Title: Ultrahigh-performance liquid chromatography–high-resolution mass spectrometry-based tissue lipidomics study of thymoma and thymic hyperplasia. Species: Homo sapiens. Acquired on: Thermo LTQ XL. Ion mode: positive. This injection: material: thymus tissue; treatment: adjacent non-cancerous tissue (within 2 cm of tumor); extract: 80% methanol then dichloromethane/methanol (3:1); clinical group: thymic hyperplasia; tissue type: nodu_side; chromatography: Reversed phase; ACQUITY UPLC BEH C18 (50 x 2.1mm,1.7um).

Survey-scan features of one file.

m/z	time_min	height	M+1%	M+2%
198.225	16.52	1.0e4	-	-
242.175	16.52	9.5e3	-	-
283.645	16.52	7.8e3	-	-
429.389	16.53	2.0e4	-	-
855.744	16.53	1.9e4	-	-
873.004	16.53	1.5e4	-	-
942.809	16.53	1.4e4	70	-
1043.835	16.53	1.2e4	86	-
121.119	16.53	1.2e4	-	-
384.369	16.53	1.0e4	-	-
244.191	16.53	9.9e3	-	-
224.950	16.53	9.7e3	-	-
241.534	16.53	9.5e3	-	-
872.862	16.55	4.1e4	-	-
898.730	16.55	3.3e4	55	-
848.788	16.55	2.3e4	-	-
1136.904	16.55	1.2e4	-	-
872.557	16.55	1.1e4	-	-
898.657	16.55	1.1e4	-	-
873.610	16.55	9.9e3	92	-
872.718	16.56	7.3e4	49	-
872.916	16.56	1.9e4	-	-
929.821	16.56	1.6e4	-	-
339.334	16.56	1.5e4	-	-
940.830	16.56	1.1e4	-	-
137.045	16.56	1.1e4	-	-
238.095	16.56	1.1e4	-	-
872.621	16.57	2.1e4	-	-
872.955	16.57	1.4e4	-	-
850.762	16.57	1.2e4	-	-
356.352	16.57	1.0e4	-	-
976.830	16.57	9.4e3	-	-
283.283	16.57	9.0e3	-	-
783.725	16.59	3.2e4	-	-
275.278	16.59	1.0e4	-	-
384.323	16.59	8.6e3	-	-
946.732	16.59	7.4e3	-	-
832.812	16.60	1.0e4	-	-
942.828	16.60	8.3e3	-	-
872.632	16.60	8.1e3	-	-
898.739	16.62	2.8e4	-	-
384.333	16.62	2.4e4	-	-
429.417	16.62	9.0e3	-	-
384.337	16.64	2.6e4	-	-
102.981	16.64	1.9e4	-	-
912.798	16.64	1.9e4	71	-
872.866	16.64	1.5e4	-	-
945.729	16.64	1.3e4	-	-
782.722	16.65	6.0e4	-	-
914.815	16.65	2.6e4	74	34
102.869	16.65	2.2e4	-	-
872.661	16.65	1.3e4	-	-
873.880	16.65	1.1e4	-	-
708.511	16.65	1.0e4	48	-
977.834	16.65	7.6e3	-	-
102.757	16.67	4.5e4	-	-
929.752	16.67	1.0e4	83	-
978.844	16.67	9.8e3	-	-
473.394	16.67	8.0e3	-	-
273.254	16.68	8.4e3	-	-
436.341	16.70	1.2e4	-	-
892.795	16.71	7.5e3	-	-
870.703	16.73	1.6e4	-	-
359.371	16.73	8.9e3	-	-
384.337	16.74	2.9e4	37	-
827.710	16.74	2.7e4	55	-
849.727	16.74	2.3e4	-	-
823.784	16.74	1.7e4	-	-
874.701	16.76	6.9e4	55	-
874.880	16.76	5.8e4	63	30
900.709	16.76	2.6e4	-	-
857.760	16.76	1.4e4	-	-
921.728	16.77	5.4e4	-	-
849.805	16.77	4.5e4	34	-
200.169	16.77	4.1e4	-	-
903.841	16.77	4.1e4	-	-
854.728	16.77	3.1e4	-	-
874.530	16.77	2.7e4	78	-
875.052	16.77	2.5e4	-	-
338.333	16.77	2.4e4	-	-
225.203	16.77	1.9e4	-	-
198.226	16.77	1.2e4	-	-
198.389	16.77	1.2e4	-	-
844.688	16.77	1.1e4	-	-
524.657	16.77	1.0e4	-	-
315.467	16.77	9.8e3	-	-
104.070	16.77	8.9e3	-	-
218.699	16.79	5.2e4	21	-
198.308	16.79	5.1e4	-	-
875.853	16.79	5.1e4	-	-
875.876	16.79	4.1e4	42	-
200.172	16.79	3.9e4	-	-
877.818	16.79	3.2e4	-	-
218.950	16.79	2.5e4	-	-
800.670	16.79	2.0e4	-	-
944.827	16.79	1.7e4	56	-
839.743	16.79	1.7e4	-	-
212.195	16.79	1.6e4	-	-
218.825	16.79	1.5e4	-	-
875.897	16.79	1.5e4	-	-
